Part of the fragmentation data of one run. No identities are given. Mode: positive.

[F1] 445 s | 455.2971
ProductMz = 455.3037 395.7234 87.0392 98.9850 396.7360 211.1142 288.1960 227.1951 309.2688 334.2793
int = 100 28 11 11 10 10 9 9 9 9

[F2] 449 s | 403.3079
ProductMz = 283.2624 166.0851 120.0790 284.2660 285.2661 119.0693 255.2323 78.0344
int = 100 23 18 12 3 2 2 2

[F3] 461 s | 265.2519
ProductMz = 265.2515 247.2451 81.0709 83.0868 97.0991 121.0978 95.0844 248.2451 135.1158 125.0930
int = 100 28 24 22 21 19 17 14 13 11

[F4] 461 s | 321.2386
ProductMz = 321.2368 135.1179 265.2466 99.0813 319.2369 123.0523 123.0998 241.1668 319.1319 149.1267
int = 100 15 14 11 10 9 9 9 9 8

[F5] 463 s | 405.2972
ProductMz = 347.1669 251.0728 365.1734 291.2479 329.1565 211.0495 188.0162 270.0083 254.0523 254.0913
int = 100 66 54 30 29 27 26 25 23 23

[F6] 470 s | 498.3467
ProductMz = 311.2931 89.0591 498.3444 312.2972 133.0854 177.1127 495.3270 155.0984 109.0983 496.3251
int = 100 25 20 19 16 10 6 5 4 3

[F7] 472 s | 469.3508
ProductMz = 311.2942 469.3490 89.0586 177.1109 467.3130 133.0860 466.2936 466.3261 178.1368 284.8128
int = 100 61 34 12 11 9 9 9 8 8

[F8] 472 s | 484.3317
ProductMz = 311.2936 312.2942 133.0851 89.0600 267.2673 481.3507 232.1275 311.2501 166.0889 313.2949
int = 100 14 8 7 6 5 4 4 4 3

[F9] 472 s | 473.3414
ProductMz = 311.2942 133.0854 312.2969 89.0592 177.1100 313.3043 221.1391 95.0853 102.0693 131.0709
int = 100 28 21 18 8 4 4 3 3 3

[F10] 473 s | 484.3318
ProductMz = 311.2946 312.2961 133.0839 89.0595 188.1014 166.0875 267.2727 311.2526 365.2678 481.3456
int = 100 24 8 7 6 4 4 4 3 3

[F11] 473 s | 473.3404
ProductMz = 311.2945 89.0590 133.0851 312.2953 177.1103 221.1359 267.2681 87.0428 80.0549 134.0866
int = 100 29 27 24 14 5 4 3 3 3

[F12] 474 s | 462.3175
ProductMz = 311.2968 133.0864 89.0567 312.2957 177.1167 97.0994 239.1492 197.9072 212.0737 267.2683
int = 100 27 20 14 12 11 8 8 7 7

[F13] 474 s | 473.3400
ProductMz = 311.2941 133.0848 312.2973 89.0592 177.1107 102.0674 131.0712 267.2687 471.3339 109.1009
int = 100 28 21 21 11 7 6 6 5 4

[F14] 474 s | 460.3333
ProductMz = 311.2941 309.2811 267.2662 458.2853 283.2639 133.0866 89.0587 341.3043 188.1024 313.3014
int = 100 14 12 12 8 8 8 7 7 7

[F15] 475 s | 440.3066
ProductMz = 311.2931 294.2169 253.2134 437.2209 97.0997 133.0843 173.9917 207.1196 367.3470 193.1525
int = 100 22 21 20 18 18 18 18 18 17

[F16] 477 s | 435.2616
ProductMz = 98.9832 435.2635 283.2621 227.2035 197.0125 210.0212 311.2925 151.0651 178.0072 333.1806
int = 100 25 17 16 12 12 11 11 10 9

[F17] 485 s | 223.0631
ProductMz = 223.0655 200.9715 155.9721 149.1375 205.1991 211.0106 146.9989 169.1597 177.9455 209.0138
int = 100 52 36 31 24 22 21 21 21 21

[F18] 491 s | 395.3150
ProductMz = 395.3115 393.3036 87.0452 393.2008 97.1005 152.1049 345.3661 121.1014 126.0632 83.0813
int = 100 13 12 11 9 9 9 7 7 7

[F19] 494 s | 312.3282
ProductMz = 312.3269 310.3072 181.1057 310.1363 158.1463 276.8552 293.2137 267.1432 290.8878 225.0272
int = 100 4 3 3 3 2 2 2 2 2

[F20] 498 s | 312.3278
ProductMz = 312.3272 198.0567 174.7871 100.0532 309.8811 133.1028 237.1114 182.1535 310.3140 259.0951
int = 100 11 9 8 7 7 7 6 6 6

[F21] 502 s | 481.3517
ProductMz = 481.3513 137.1045 135.1181 479.2802 137.1349 203.1849 86.1033 478.4870 143.1132 328.1110
int = 100 12 11 11 10 10 10 10 10 9

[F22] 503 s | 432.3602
ProductMz = 98.9839 191.1053 432.3586 164.0809 116.9946 414.3556 95.0835 192.1146 189.0894 197.0106
int = 100 68 32 22 16 12 12 12 11 8

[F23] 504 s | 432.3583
ProductMz = 98.9843 191.1061 432.3595 164.0814 151.0731 192.1061 325.3091 152.0829 95.0892 217.1199
int = 100 89 79 32 29 17 12 11 10 10

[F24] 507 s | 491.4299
ProductMz = 311.2938 491.4325 89.0602 239.1466 133.0848 177.1131 312.2981 85.0995 265.0644 341.3425
int = 100 65 50 47 28 18 16 15 14 13

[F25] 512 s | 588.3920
ProductMz = 227.2011 588.3844 585.9108 228.2021 585.3947 345.3446 175.1318 115.1143 311.2895 586.0412
int = 100 25 13 10 8 7 7 6 6 6

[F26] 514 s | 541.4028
ProductMz = 227.2003 541.4095 87.0425 283.2875 282.2801 223.0664 311.2927 177.1113 312.2933 233.1851
int = 100 53 44 23 16 16 14 11 10 9

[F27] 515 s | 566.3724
ProductMz = 566.3732 227.1988 133.0829 310.3167 282.2811 283.2651 563.8948 283.2879 115.0770 309.3217
int = 100 45 13 11 10 10 10 9 7 6

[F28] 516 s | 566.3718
ProductMz = 566.3722 227.1978 282.2791 310.3110 311.3042 309.3253 283.2733 250.2575 564.3959 88.1249
int = 100 26 14 9 8 8 8 7 5 5

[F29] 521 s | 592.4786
ProductMz = 255.2315 227.2003 199.1700 171.1360 592.4839 311.2977 172.1413 87.0445 310.3169 200.1740
int = 100 62 60 39 33 19 13 8 7 6

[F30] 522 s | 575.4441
ProductMz = 255.2318 171.1380 199.1693 227.2012 256.2341 172.1439 573.3526 115.1109 228.2035 200.1753
int = 100 97 38 26 14 8 6 6 5 4

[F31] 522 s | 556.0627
ProductMz = 553.4096 554.4167 117.0908 311.3054 389.2537 200.0115 553.9008 129.1701 176.1325 553.8651
int = 100 44 25 13 11 10 9 9 9 9

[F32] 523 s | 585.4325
ProductMz = 585.4377 583.4135 95.0835 283.2562 558.0154 115.0739 355.1413 240.1796 582.2596 582.5862
int = 100 19 16 14 14 12 12 11 11 11

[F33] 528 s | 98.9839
ProductMz = 98.9832 99.0558 98.9087
int = 100 11 5

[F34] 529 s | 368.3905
ProductMz = 368.3897 349.3174 201.2095 266.9906 88.0734 327.0826 366.2959 124.1168 298.3176 355.0640
int = 100 11 9 9 7 7 7 7 6 5

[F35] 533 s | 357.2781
ProductMz = 357.2746 211.1557 119.0826 243.2103 261.1829 95.0884 247.1670 109.1005 221.1455 135.1198
int = 100 14 14 13 12 11 10 10 10 9

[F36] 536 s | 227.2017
ProductMz = 227.2013 184.2055 111.1194 200.9686 203.8600 109.1039 97.1010
int = 100 12 7 4 4 4 3

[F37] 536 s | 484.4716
ProductMz = 466.4638 484.4759 467.4669 284.2957 266.2839 254.2862 267.2881 200.2035 327.3156 302.2962
int = 100 68 35 24 19 12 11 9 9 8

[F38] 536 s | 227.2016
ProductMz = 227.1997 148.0513 179.9513 184.1012 85.1021 156.9706 149.0968 198.1890
int = 100 6 6 5 5 5 3 3

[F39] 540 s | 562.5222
ProductMz = 282.2791 310.3100 327.3369 281.2958 299.3060 309.3255 283.2841 311.3107 562.5143 280.2619
int = 100 92 13 12 12 11 10 10 3 2

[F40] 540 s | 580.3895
ProductMz = 580.3945 255.2344 227.1995 324.2956 562.5120 282.2802 564.5304 133.0872 280.2634 215.1436
int = 100 59 56 31 24 24 20 19 19 18

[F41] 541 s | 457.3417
ProductMz = 457.3441 443.8472 133.0645 455.3432 369.2175 132.1023 190.0786 153.0531 309.2830
int = 100 10 9 9 8 8 7 5 5

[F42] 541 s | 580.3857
ProductMz = 580.3882 564.5403 284.2921 255.2325 562.5178 227.1996 117.0894 282.2802 578.4323 563.5424
int = 100 30 28 25 20 19 16 16 12 11

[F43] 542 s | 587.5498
ProductMz = 587.5508 175.1318 117.0900 87.0448 166.1265 531.2445 101.0971 584.5504 244.1746 475.1839
int = 100 25 17 15 11 8 8 8 8 8

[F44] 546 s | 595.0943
ProductMz = 117.0892 175.1318 310.3082 186.1245 244.1669 327.3361 233.1755 291.2197 262.1855 137.1044
int = 100 28 19 18 14 14 14 12 12 11

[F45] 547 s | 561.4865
ProductMz = 310.3085 282.2783 561.4899 327.3394 281.2967 559.3842 309.3256 299.3048 311.3143 95.0836
int = 100 83 58 21 21 19 17 16 14 11

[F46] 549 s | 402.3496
ProductMz = 402.3470 137.0590 177.0906 138.0658 136.0513 150.0645 191.1076 400.2808 178.0927 163.0769
int = 100 33 25 19 14 9 6 3 3 2

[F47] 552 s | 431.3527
ProductMz = 98.9845 431.3546 167.0682 429.2768 116.9951 177.0896 429.3711 165.0928 165.0570 95.0836
int = 100 59 12 11 10 9 8 7 7 6

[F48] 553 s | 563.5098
ProductMz = 282.2777 310.3092 561.3259 327.3365 561.4867 281.3032 283.2614 87.0447 309.3282 311.3061
int = 100 91 45 22 18 18 15 12 11 11

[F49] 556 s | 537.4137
ProductMz = 537.4144 282.2810 283.2794 255.2352 299.2978 117.0912 266.9990 285.0068 198.9071 87.0418
int = 100 42 11 6 5 5 5 5 5 5

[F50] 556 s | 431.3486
ProductMz = 98.9827 431.3531 429.3701 165.0919 167.0733 205.1233 151.0766 219.1370 85.1016 207.0997
int = 100 36 30 18 18 8 7 6 6 6

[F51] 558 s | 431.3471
ProductMz = 98.9843 431.3533 167.0694 165.0901 429.3634 151.0730 165.0559 193.0892 116.9912 429.2860
int = 100 26 25 13 10 9 8 7 6 6

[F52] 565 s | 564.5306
ProductMz = 282.2791 264.2673 310.3103 561.3302 544.5168 311.3076 562.3275 299.3058 309.3240 283.2798
int = 100 89 78 46 32 24 24 22 19 12

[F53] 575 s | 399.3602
ProductMz = 399.3583 124.0843 109.0626 199.0729 382.3517 397.3747 97.0669 239.1241 173.1325 337.0927
int = 100 15 12 11 9 9 8 6 6 6

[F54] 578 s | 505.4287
ProductMz = 503.2819 505.4241 282.2782 254.2514 457.2797 503.3474 457.0533 486.7686 279.9984 299.3070
int = 100 62 46 37 35 23 12 9 8 7

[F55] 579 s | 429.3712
ProductMz = 429.3768 165.0901 427.3072 177.0918 191.1031 163.1102 219.1339 173.1337 179.1050 427.4124
int = 100 61 53 27 21 16 15 12 12 10

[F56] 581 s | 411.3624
ProductMz = 411.3582 83.0868 147.1103 187.1866 409.2369 91.0556 231.1912 272.2030
int = 100 10 7 7 6 6 5 4

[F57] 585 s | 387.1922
ProductMz = 385.2526 341.2025 319.9982 80.9483 302.3562 385.3401 339.3343 341.2647
int = 100 76 32 31 28 28 18 18

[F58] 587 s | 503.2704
ProductMz = 501.3376 457.2794 119.0730 200.1015 441.2381 471.1790 437.1895 342.2154 341.1850 400.2379
int = 100 43 25 24 20 20 17 17 15 15

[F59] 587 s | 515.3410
ProductMz = 97.1013 84.0812 457.4487 84.0515 267.1768 142.0246 298.0586 475.0325 98.9857 133.0826
int = 100 87 72 69 69 62 59 59 56 56

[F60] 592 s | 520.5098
ProductMz = 264.2675 520.5128 265.2734 282.2793 517.3293 518.3755 517.3620 98.9809 108.0864 479.3171
int = 100 52 45 27 24 21 19 17 13 10

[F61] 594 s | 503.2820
ProductMz = 503.2813 457.2801 501.3703 117.0915 415.2389 196.1113 437.1795 343.1691 183.0573 501.3120
int = 100 27 11 11 10 9 9 7 7 7

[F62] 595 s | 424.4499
ProductMz = 424.4532 130.0644 171.1375 209.0762 379.3118 257.2625 422.3714 228.1981 284.3003
int = 100 6 6 5 5 3 3 3 3

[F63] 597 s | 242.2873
ProductMz = 242.2844 85.0993 111.1158 216.1369 100.1193
int = 100 19 2 2 2

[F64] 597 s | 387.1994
ProductMz = 387.1988 385.2915 385.2624 341.1861 370.3533 175.0993 97.0663 283.1492 318.1697 339.3445
int = 100 26 19 9 8 7 6 6 5 5

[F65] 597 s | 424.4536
ProductMz = 424.4526 172.1677 256.2596 99.0454 408.3788 173.1759 163.9625 228.2393 327.3606 166.0482
int = 100 7 7 6 5 5 4 4 4 4

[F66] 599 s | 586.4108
ProductMz = 586.4084 298.3082 283.2633 584.5694 558.0087 387.2427 566.5602 244.2179 285.2544 316.3165
int = 100 34 22 22 19 13 12 11 10 10

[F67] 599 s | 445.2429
ProductMz = 445.2445 443.3297 443.2992 442.3143 107.9651 133.0859 175.1384 407.0902 274.8580 357.1761
int = 100 23 16 11 6 6 6 6 5 5

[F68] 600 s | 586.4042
ProductMz = 586.4073 584.4022 115.0748 583.8749 583.3681 81.0301 509.3874 418.2740 583.4200 203.1241
int = 100 31 29 29 24 21 19 18 16 16

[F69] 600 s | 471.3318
ProductMz = 471.3276 469.3095 469.4800 468.9849 468.2660 202.2214 427.2560 468.4118 349.2055 369.3676
int = 100 12 9 9 8 8 7 7 6 6

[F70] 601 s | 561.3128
ProductMz = 559.3810 264.2668 546.5243 559.5175 282.2764 515.3157 279.2386 123.1156 457.2733 265.2700
int = 100 41 27 26 19 18 14 14 10 9

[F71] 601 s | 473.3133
ProductMz = 471.3312 98.9837 435.3676 149.0210 267.1453 430.3911 283.2675 171.1369 314.1675
int = 100 31 10 8 7 7 6 6 5

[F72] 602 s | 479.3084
ProductMz = 98.9831 435.3667 311.1383 111.1164 267.1754 124.9409 340.8059 353.1078 464.3833 273.2552
int = 100 65 35 31 31 28 24 24 23 22

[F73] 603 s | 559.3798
ProductMz = 559.3815 87.0439 125.0862 370.2445 444.4634 516.3221 204.1334 283.2583 475.0067 183.0609
int = 100 17 12 11 11 11 11 10 10 10

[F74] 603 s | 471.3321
ProductMz = 471.3300 469.3062 139.1115 468.4286 241.2102 149.1297 89.0612 257.1899 304.2577 271.1512
int = 100 15 12 11 9 8 8 8 7 6

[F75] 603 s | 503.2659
ProductMz = 501.3353 413.2714 357.1113 163.1453 333.3511 278.2712 436.0753 416.2244 429.1109 458.2820
int = 100 39 33 32 28 26 26 25 25 25

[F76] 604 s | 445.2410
ProductMz = 445.2422 443.3203 443.2540 341.1921 399.2252 280.9611 326.1114 198.8980 400.2330 131.0836
int = 100 29 10 10 8 6 5 5 5 5

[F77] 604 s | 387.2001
ProductMz = 387.1981 385.2559 341.1825 108.0430 371.2545 385.2923 385.2112 187.1445 331.2128 287.1543
int = 100 29 11 7 7 6 5 5 5 4

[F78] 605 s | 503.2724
ProductMz = 399.2395 501.3741 501.3362 168.0734 499.8250 458.2685 299.1562 117.9592 122.0582 457.3017
int = 100 84 59 39 39 38 33 30 28 28

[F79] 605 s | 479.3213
ProductMz = 479.3236 98.9835 311.1328 267.1675 136.1105 87.0441 140.9668 476.4000 133.0987 124.9353
int = 100 55 16 9 8 8 7 7 6 5

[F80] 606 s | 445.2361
ProductMz = 445.2417 443.2964 443.3383 399.2322 132.9839 443.1551 262.8657 286.0103 140.0447 399.3931
int = 100 31 30 11 6 6 5 5 4 4

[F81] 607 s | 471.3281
ProductMz = 471.3298 117.0880 213.2375 283.1702 310.1972 145.1005 189.1611 469.3142 469.4316 163.1316
int = 100 6 6 6 6 5 5 5 5 4

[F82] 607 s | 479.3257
ProductMz = 479.3220 98.9826 124.9412 389.9720 312.0006 267.1792 203.1256 459.7998 311.1365 436.3612
int = 100 16 13 10 8 7 6 5 5 5

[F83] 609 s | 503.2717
ProductMz = 457.2758 119.0861 404.7450 379.0123 463.3051 475.2583 501.3826 457.1991 266.2510 427.3308
int = 100 48 41 36 33 33 33 32 29 29

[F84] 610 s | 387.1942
ProductMz = 385.2548 172.1081 87.0440 372.3499 233.2115 341.2005 168.0819 80.9474 367.3816 385.3790
int = 100 20 19 18 15 14 12 10 10 10

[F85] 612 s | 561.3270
ProductMz = 561.3232 559.3844 559.5244 558.3784 124.0903 515.3066 530.7487 559.4682 445.2659 515.3524
int = 100 49 16 6 6 6 6 6 6 6

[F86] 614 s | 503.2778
ProductMz = 503.2792 457.2810 501.3160 458.2715 258.2849 501.3560 399.2535 500.2165 311.2951 457.2222
int = 100 20 12 8 8 7 7 6 5 5

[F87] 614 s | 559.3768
ProductMz = 559.3840 87.0452 95.0827 97.1001 515.3225 263.2383 117.0897 401.2321 538.9726 311.2243
int = 100 15 11 11 10 10 9 9 8 8

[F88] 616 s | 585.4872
ProductMz = 585.4878 582.3659 177.1128 583.9456 249.1700 391.2070 476.5337 583.3220 555.3832 582.5954
int = 100 12 8 7 7 6 6 6 5 5

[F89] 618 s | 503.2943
ProductMz = 457.2733 501.3783 269.1427 399.2165 411.2707 353.2386 88.0505 177.1107 499.3530 499.2647
int = 100 39 32 29 29 25 19 18 18 15

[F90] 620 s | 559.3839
ProductMz = 559.3844 515.3188 124.0847 191.2377 279.2332 557.3370 401.8513 557.4334 221.1847 557.7235
int = 100 18 15 9 9 9 8 8 8 8

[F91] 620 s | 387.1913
ProductMz = 385.2540 341.1695 385.2923 89.0586 339.2213 145.9953 384.2815
int = 100 76 63 51 28 24 24

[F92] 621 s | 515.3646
ProductMz = 458.3450 512.3229 295.1799 469.3116 512.3842 447.2049 383.3099 472.3372 513.2670 216.0879
int = 100 100 83 80 73 70 67 67 67 63

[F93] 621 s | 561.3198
ProductMz = 559.3771 561.3258 515.3242 263.2357 282.2808 264.2401 457.2795 281.2393 559.5204 169.1231
int = 100 94 15 13 11 9 9 6 6 5

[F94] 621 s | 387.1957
ProductMz = 387.1941 341.1906 385.2513 385.1823 324.3208 385.3011 199.1029
int = 100 16 13 8 5 5 5

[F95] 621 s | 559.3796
ProductMz = 559.3748 263.2355 457.2905 557.3912 87.0465 123.0900 185.1426 189.1609 557.6614 308.2281
int = 100 19 11 9 8 7 6 6 6 6

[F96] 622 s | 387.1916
ProductMz = 385.2680 341.1955 385.2113 295.1857 371.2112 283.1422 342.1939 161.1252 153.0045 385.1178
int = 100 68 32 29 25 24 24 23 22 22

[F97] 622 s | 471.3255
ProductMz = 471.3295 468.4196 168.8958 165.0083 424.3438 310.8332 381.8082 429.2895 469.4051
int = 100 13 8 6 6 5 5 4 4

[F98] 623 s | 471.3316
ProductMz = 471.3259 133.0817 469.3211 268.1549 316.7875 468.2645 137.1302 248.1668 211.1725 469.4350
int = 100 12 7 7 7 6 6 6 5 5

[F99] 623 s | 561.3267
ProductMz = 559.5182 559.3769 561.3211 263.2368 516.3177 117.0878 515.3157 559.4630 153.1241 135.1198
int = 100 94 64 15 8 7 6 6 5 5

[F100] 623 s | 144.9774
ProductMz = 121.9650 131.9617 144.9807 121.8829 85.0413 122.9716
int = 100 26 25 4 4 3

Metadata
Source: Homo sapiens
MS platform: maXis
Study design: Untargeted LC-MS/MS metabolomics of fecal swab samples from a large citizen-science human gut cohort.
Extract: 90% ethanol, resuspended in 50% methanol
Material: feces
Clinical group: unhealthy (not otherwise specified)
Dataset: AmericanGut3K dataset
